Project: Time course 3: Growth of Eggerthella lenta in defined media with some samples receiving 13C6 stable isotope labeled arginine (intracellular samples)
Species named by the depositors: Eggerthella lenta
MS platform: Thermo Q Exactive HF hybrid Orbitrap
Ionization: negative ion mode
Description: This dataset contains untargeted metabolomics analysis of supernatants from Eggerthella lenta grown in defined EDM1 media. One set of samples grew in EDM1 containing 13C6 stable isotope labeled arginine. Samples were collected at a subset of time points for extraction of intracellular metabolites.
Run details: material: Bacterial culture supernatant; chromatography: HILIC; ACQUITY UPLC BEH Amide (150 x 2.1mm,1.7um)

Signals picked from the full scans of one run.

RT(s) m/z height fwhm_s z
62 257.857 8.1e4 6 -
62 83.931 7.4e4 2 -
62 174.864 7.3e4 2 -
62 201.859 6.7e4 2 -
62 85.947 6.4e4 2 -
62 150.934 6.2e4 2 -
62 104.929 6.2e4 2 -
62 351.868 6.0e4 2 -
62 212.911 5.8e4 2 -
62 172.958 5.6e4 4 -
62 355.850 5.5e4 2 -
62 309.857 5.3e4 3 -
62 184.915 5.3e4 3 -
62 147.927 5.0e4 5 -
62 174.930 4.9e4 2 -
62 61.987 4.6e4 3 -
62 360.881 4.4e4 5 -
62 259.878 4.3e4 2 -
62 335.862 4.1e4 4 -
62 195.906 4.0e4 3 -
62 250.921 3.8e4 3 -
62 114.056 3.8e4 8 -
62 256.894 2.9e4 3 -
62 379.865 2.7e4 3 -
62 173.967 2.5e4 4 -
62 119.924 2.3e4 3 -
62 319.889 2.3e4 4 -
62 117.931 2.1e4 4 -
63 275.880 7.5e4 4 -
63 157.931 7.3e4 3 -
63 186.934 7.2e4 5 -
63 334.864 6.6e4 3 -
63 185.947 5.8e4 5 -
63 353.849 5.6e4 2 -
63 320.865 5.5e4 3 -
63 204.932 5.3e4 5 -
63 386.842 4.7e4 4 -
63 87.925 4.6e4 7 -
63 108.936 4.4e4 8 -
63 186.906 4.2e4 3 -
63 158.939 3.3e4 3 -
63 366.858 3.1e4 4 -
63 246.927 3.0e4 4 -
63 264.889 2.9e4 2 -
63 494.791 2.9e4 3 -
63 143.952 2.4e4 2 -
63 206.973 2.4e4 5 -
63 292.870 2.1e4 3 -
63 75.009 2.0e4 3 -
63 218.964 1.9e4 3 -
63 350.868 1.7e4 4 -
63 304.870 1.6e4 3 -
63 138.020 6.8e4 3 -
63 459.203 6.3e4 3 -
63 137.940 5.5e4 3 -
63 258.916 4.1e4 4 -
63 167.938 3.3e4 5 -
63 94.981 1.6e4 4 -
64 293.177 6.2e4 5 -
64 309.173 5.6e4 5 -
64 128.072 4.3e4 11 -
64 194.906 3.8e4 4 -
64 558.120 3.3e4 3 -
64 165.023 2.6e4 4 -
64 104.035 2.4e4 4 -
64 162.982 1.7e4 4 -
64 354.032 1.5e4 4 -
64 150.002 1.3e4 3 -
64 211.063 1.2e4 3 -
65 212.019 7.1e4 13 -
65 136.892 6.7e4 5 -
65 180.900 5.6e4 4 -
65 258.081 4.2e4 12 -
65 141.001 3.5e4 8 -
65 98.949 3.3e4 4 -
65 221.903 3.2e4 4 -
65 160.936 2.9e4 3 -
65 271.921 2.8e4 3 -
65 223.909 2.8e4 4 -
65 135.895 2.8e4 4 -
65 335.892 2.8e4 4 -
65 326.037 2.0e4 3 -
65 171.947 2.0e4 4 -
65 119.025 1.5e4 4 -
65 112.004 1.1e4 4 -
65 165.894 6.7e4 5 -
65 187.861 6.3e4 4 -
65 267.848 5.5e4 2 -
65 219.845 5.4e4 2 -
65 261.892 4.1e4 4 -
65 207.837 3.9e4 4 -
65 259.816 3.8e4 2 -
65 189.858 3.7e4 3 -
65 221.843 3.2e4 3 -
65 125.873 3.2e4 4 -
65 315.834 2.9e4 3 -
65 215.074 2.7e4 5 -
65 177.903 2.6e4 5 -
65 164.898 2.6e4 4 -
65 263.890 2.5e4 4 -
65 192.900 2.3e4 4 -
65 282.841 2.3e4 3 -
65 144.046 2.1e4 5 -
65 191.001 1.5e4 3 -
65 347.872 1.5e4 4 -
65 235.909 1.4e4 4 -
66 95.025 2.6e4 5 -
67 144.910 7.7e4 3 -
67 121.913 7.1e4 2 -
67 156.067 6.9e4 17 -
67 228.070 5.9e4 19 -
67 218.879 5.7e4 4 -
67 141.031 4.0e4 11 -
67 225.915 2.9e4 3 -
67 159.897 6.0e4 3 -
67 244.849 5.4e4 7 -
67 215.876 4.3e4 4 -
67 144.912 4.2e4 3 -
67 119.054 4.1e4 7 -
67 298.886 3.4e4 4 -
67 73.030 3.4e4 11 -
67 66.010 3.2e4 4 -
67 122.025 2.5e4 9 -
67 233.155 2.0e4 21 -
68 75.009 7.9e4 9 -
68 498.784 7.6e4 2 -
68 99.009 6.7e4 9 -
68 204.859 6.4e4 4 -
68 66.208 6.4e4 2 -
68 102.934 6.0e4 3 -
68 214.888 5.9e4 2 -
68 205.906 5.7e4 2 -
68 91.019 5.2e4 10 -
68 133.067 4.3e4 6 -
68 114.020 4.2e4 8 -
68 103.040 3.2e4 8 -
68 80.975 3.2e4 6 -
68 210.847 2.7e4 2 -
68 127.015 2.6e4 10 -
68 146.046 2.5e4 7 -
68 72.993 2.3e4 4 -
68 136.040 2.2e4 15 -
68 239.828 7.2e4 4 -
68 254.891 6.5e4 3 -
68 237.870 5.7e4 4 -
68 90.988 5.2e4 10 -
68 328.854 4.9e4 4 -
68 100.961 4.6e4 4 -
68 252.881 3.4e4 3 -
68 112.040 2.1e4 27 -
68 171.078 1.6e4 6 -
69 270.839 7.8e4 3 -
69 115.040 7.5e4 11 -
69 343.882 7.3e4 4 -
69 123.009 5.6e4 16 -
69 315.850 5.3e4 3 -
69 305.828 4.7e4 4 -
69 131.944 4.4e4 5 -
69 129.019 4.3e4 8 -
69 104.035 3.8e4 6 -
69 119.035 3.3e4 8 -
69 177.875 3.2e4 3 -
69 148.879 2.7e4 3 -
69 178.051 1.5e4 4 -
70 134.047 7.7e4 16 -
70 247.833 5.9e4 4 -
70 286.896 5.4e4 4 -
70 195.811 4.9e4 4 -
70 320.876 4.7e4 3 -
70 235.869 4.3e4 6 -
70 205.840 4.3e4 4 -
70 184.007 4.1e4 10 -
70 276.833 3.8e4 4 -
70 207.837 3.6e4 5 -
70 240.872 3.5e4 4 -
70 307.844 3.1e4 6 -
70 187.842 3.0e4 5 -
70 96.009 2.9e4 18 -
70 244.881 2.8e4 4 -
70 149.887 2.7e4 6 -
70 137.024 2.7e4 15 -
70 195.874 2.6e4 7 -
70 234.873 2.2e4 4 -
70 222.897 2.1e4 3 -
70 190.843 1.6e4 4 -
70 178.926 1.5e4 6 -
70 294.841 1.4e4 4 -
70 197.808 5.2e4 4 -
70 214.145 4.3e4 4 -
70 338.841 4.1e4 5 -
70 292.844 3.2e4 4 -
70 219.860 3.0e4 5 -
70 224.827 2.5e4 5 -
70 243.880 2.5e4 4 -
70 272.856 2.3e4 3 -
70 332.867 2.2e4 6 -
70 95.025 2.0e4 10 -
70 160.936 1.8e4 23 -
70 240.884 1.8e4 5 -
71 61.979 7.7e4 6 -
